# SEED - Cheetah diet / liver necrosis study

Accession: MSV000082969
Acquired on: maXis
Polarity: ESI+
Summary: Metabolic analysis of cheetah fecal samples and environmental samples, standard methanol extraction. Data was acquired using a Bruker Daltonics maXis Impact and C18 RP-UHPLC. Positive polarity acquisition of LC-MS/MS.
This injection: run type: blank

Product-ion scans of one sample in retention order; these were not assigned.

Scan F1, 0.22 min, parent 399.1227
#	m/z	Intensität
1	157.064	6.7
2	185.060	2.7
3	213.055	100.0
4	214.058	14.1
5	379.316	9.8
6	380.318	3.4
7	399.122	16.2

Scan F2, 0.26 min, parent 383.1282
#	m/z	Intensität
1	121.029	100.0
2	122.032	6.6
3	141.069	5.4
4	157.065	4.5
5	168.055	3.6
6	169.066	2.6
7	185.059	2.4
8	197.060	42.5
9	198.065	4.3
10	213.055	46.2
11	214.057	7.3
12	233.099	6.0
13	289.086	61.1
14	290.088	11.7
15	383.127	39.6

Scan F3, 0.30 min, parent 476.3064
#	m/z	Intensität
1	89.061	2.1
2	157.065	6.1
3	168.057	3.1
4	213.055	100.0
5	214.059	13.6
6	233.094	2.5
7	289.086	88.5
8	290.090	16.4

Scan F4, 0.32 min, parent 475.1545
#	m/z	Intensität
1	121.028	3.1
2	157.065	10.4
3	168.058	2.1
4	213.014	2.1
5	213.055	100.0
6	214.057	12.8
7	289.086	92.3
8	290.091	15.9
9	291.095	2.6
10	473.139	3.1
11	475.154	40.6

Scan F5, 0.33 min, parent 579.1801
#	m/z	Intensität
1	105.031	5.2
2	121.028	15.6
3	195.044	6.0
4	197.060	49.4
5	198.062	8.9
6	213.055	32.7
7	249.163	5.0
8	349.180	4.9
9	381.112	5.5
10	391.100	6.4
11	393.110	11.3
12	409.106	86.1
13	410.113	22.9
14	411.105	5.8
15	485.141	22.3
16	515.259	4.9
17	577.163	16.6
18	579.179	100.0

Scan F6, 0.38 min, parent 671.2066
#	m/z	Intensität
1	121.029	11.5
2	170.076	2.8
3	197.061	13.9
4	213.055	14.8
5	214.060	2.8
6	289.087	31.2
7	290.087	4.4
8	311.297	4.4
9	409.109	37.4
10	410.111	13.4
11	411.118	3.4
12	483.131	2.9
13	485.140	5.9
14	486.141	3.5
15	501.131	14.4
16	502.135	4.8
17	577.182	2.7
18	578.173	7.4
19	668.287	2.4
20	669.188	14.1
21	671.206	100.0

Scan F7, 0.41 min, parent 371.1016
#	m/z	Intensität
1	73.047	24.0
2	91.057	7.8
3	147.066	5.0
4	149.045	11.4
5	167.057	6.2
6	169.036	4.0
7	225.042	4.9
8	250.968	7.1
9	265.021	7.3
10	266.999	66.3
11	268.002	24.4
12	268.979	18.2
13	269.981	4.1
14	270.981	5.4
15	281.054	15.8
16	283.032	4.4
17	283.259	5.0
18	285.010	100.0
19	286.010	21.6
20	287.011	14.7
21	299.062	49.5
22	300.061	12.8
23	301.063	4.7
24	303.014	5.7
25	324.326	8.0
26	325.329	4.9
27	355.070	9.9
28	368.427	18.2

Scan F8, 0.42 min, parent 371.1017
#	m/z	Intensität
1	73.048	51.9
2	91.057	15.3
3	149.045	12.8
4	150.046	5.2
5	151.025	7.8
6	167.056	14.1
7	250.967	10.4
8	265.020	11.8
9	266.999	85.5
10	268.000	19.7
11	268.980	40.7
12	269.980	6.5
13	270.975	6.8
14	281.051	23.4
15	282.052	6.0
16	283.034	20.1
17	283.265	9.4
18	284.031	6.3
19	285.010	100.0
20	286.010	25.1
21	287.005	18.6
22	299.062	46.4
23	300.060	6.2
24	301.062	6.5
25	303.020	6.9
26	324.326	5.3
27	355.071	9.2
28	368.425	11.4

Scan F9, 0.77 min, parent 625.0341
#	m/z	Intensität
1	393.971	2.3
2	455.987	2.3
3	475.994	2.5
4	477.989	4.7
5	540.007	12.0
6	558.016	3.6
7	622.029	100.0
8	623.031	18.6

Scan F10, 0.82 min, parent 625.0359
#	m/z	Intensität
1	393.972	2.6
2	455.988	2.2
3	475.994	2.7
4	477.989	4.7
5	540.007	11.9
6	558.017	3.7
7	622.029	100.0
8	623.032	18.2

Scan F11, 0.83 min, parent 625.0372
#	m/z	Intensität
1	393.971	3.1
2	413.977	2.0
3	455.987	2.1
4	475.996	2.9
5	477.991	4.8
6	540.007	12.2
7	541.011	2.0
8	558.018	4.3
9	622.029	100.0
10	623.031	18.1

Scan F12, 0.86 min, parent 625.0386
#	m/z	Intensität
1	393.970	2.2
2	455.989	2.1
3	475.995	2.3
4	477.990	4.0
5	540.006	11.0
6	558.017	3.6
7	622.029	100.0
8	623.032	18.0

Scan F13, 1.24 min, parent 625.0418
#	m/z	Intensität
1	393.972	2.4
2	475.995	2.5
3	477.989	4.4
4	540.007	11.8
5	558.017	3.8
6	622.029	100.0
7	623.031	19.2

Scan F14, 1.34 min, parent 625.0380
#	m/z	Intensität
1	393.971	2.8
2	455.987	2.2
3	475.995	2.0
4	477.990	4.5
5	540.007	10.5
6	558.018	3.8
7	622.029	100.0
8	623.032	18.8

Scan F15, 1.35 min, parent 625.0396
#	m/z	Intensität
1	393.971	2.9
2	455.988	2.4
3	475.993	3.0
4	477.991	5.0
5	540.006	12.1
6	558.018	3.8
7	622.029	100.0
8	623.031	17.3

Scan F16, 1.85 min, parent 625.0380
#	m/z	Intensität
1	393.971	2.6
2	455.988	2.3
3	475.993	2.3
4	477.989	4.6
5	540.006	11.5
6	558.016	3.8
7	622.029	100.0
8	623.032	18.2

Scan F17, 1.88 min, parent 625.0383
#	m/z	Intensität
1	393.969	2.6
2	455.988	2.2
3	475.996	2.3
4	477.991	4.1
5	540.006	10.7
6	558.016	3.3
7	622.029	100.0
8	623.032	16.9

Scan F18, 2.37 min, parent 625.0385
#	m/z	Intensität
1	393.971	2.6
2	455.989	2.2
3	475.994	2.2
4	477.990	3.9
5	540.007	10.9
6	558.017	3.7
7	622.029	100.0
8	623.032	18.0

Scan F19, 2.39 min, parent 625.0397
#	m/z	Intensität
1	393.972	2.2
2	455.987	2.1
3	475.995	2.7
4	477.988	4.3
5	540.006	10.9
6	558.016	4.1
7	622.029	100.0
8	623.032	18.3

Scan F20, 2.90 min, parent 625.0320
#	m/z	Intensität
1	393.970	2.6
2	475.995	2.5
3	477.990	4.1
4	540.006	11.2
5	558.018	3.5
6	622.029	100.0
7	623.032	18.9

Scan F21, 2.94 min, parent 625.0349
#	m/z	Intensität
1	393.970	2.6
2	475.994	2.1
3	477.989	4.1
4	540.007	10.6
5	558.019	3.7
6	622.029	100.0
7	623.032	18.3

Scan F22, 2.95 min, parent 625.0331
#	m/z	Intensität
1	393.972	2.2
2	475.995	2.5
3	477.991	4.6
4	540.006	11.1
5	558.016	3.5
6	622.029	100.0
7	623.032	17.3

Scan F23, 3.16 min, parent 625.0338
#	m/z	Intensität
1	393.971	2.5
2	455.987	2.3
3	475.995	2.3
4	477.990	4.5
5	540.007	11.3
6	558.018	3.9
7	622.029	100.0
8	623.032	18.1

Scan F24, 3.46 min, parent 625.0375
#	m/z	Intensität
1	393.971	2.2
2	455.988	2.3
3	475.995	2.3
4	477.991	4.0
5	540.007	11.1
6	558.016	3.8
7	622.029	100.0
8	623.031	17.6

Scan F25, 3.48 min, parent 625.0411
#	m/z	Intensität
1	393.971	2.7
2	455.987	2.4
3	475.992	2.4
4	477.989	4.1
5	540.006	11.9
6	558.018	3.8
7	622.029	100.0
8	623.032	20.3

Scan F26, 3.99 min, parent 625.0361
#	m/z	Intensität
1	393.971	2.1
2	455.988	2.0
3	475.994	2.4
4	477.990	3.9
5	540.007	10.5
6	558.017	3.1
7	622.029	100.0
8	623.032	17.4

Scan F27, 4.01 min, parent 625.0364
#	m/z	Intensität
1	393.971	2.9
2	455.987	2.5
3	475.993	3.1
4	477.990	5.5
5	540.006	11.9
6	541.010	2.0
7	558.018	3.6
8	622.029	100.0
9	623.031	18.2

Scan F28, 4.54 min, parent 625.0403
#	m/z	Intensität
1	393.970	2.5
2	475.995	2.3
3	477.989	4.2
4	540.006	10.6
5	558.018	3.3
6	622.029	100.0
7	623.032	17.7

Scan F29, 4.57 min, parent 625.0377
#	m/z	Intensität
1	393.970	2.2
2	475.994	2.2
3	477.990	4.2
4	540.005	11.7
5	558.018	3.3
6	622.029	100.0
7	623.032	19.1

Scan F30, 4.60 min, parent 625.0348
#	m/z	Intensität
1	393.971	2.6
2	455.991	2.1
3	475.995	2.8
4	477.991	4.9
5	540.007	11.7
6	558.017	4.1
7	622.029	100.0
8	623.032	18.6
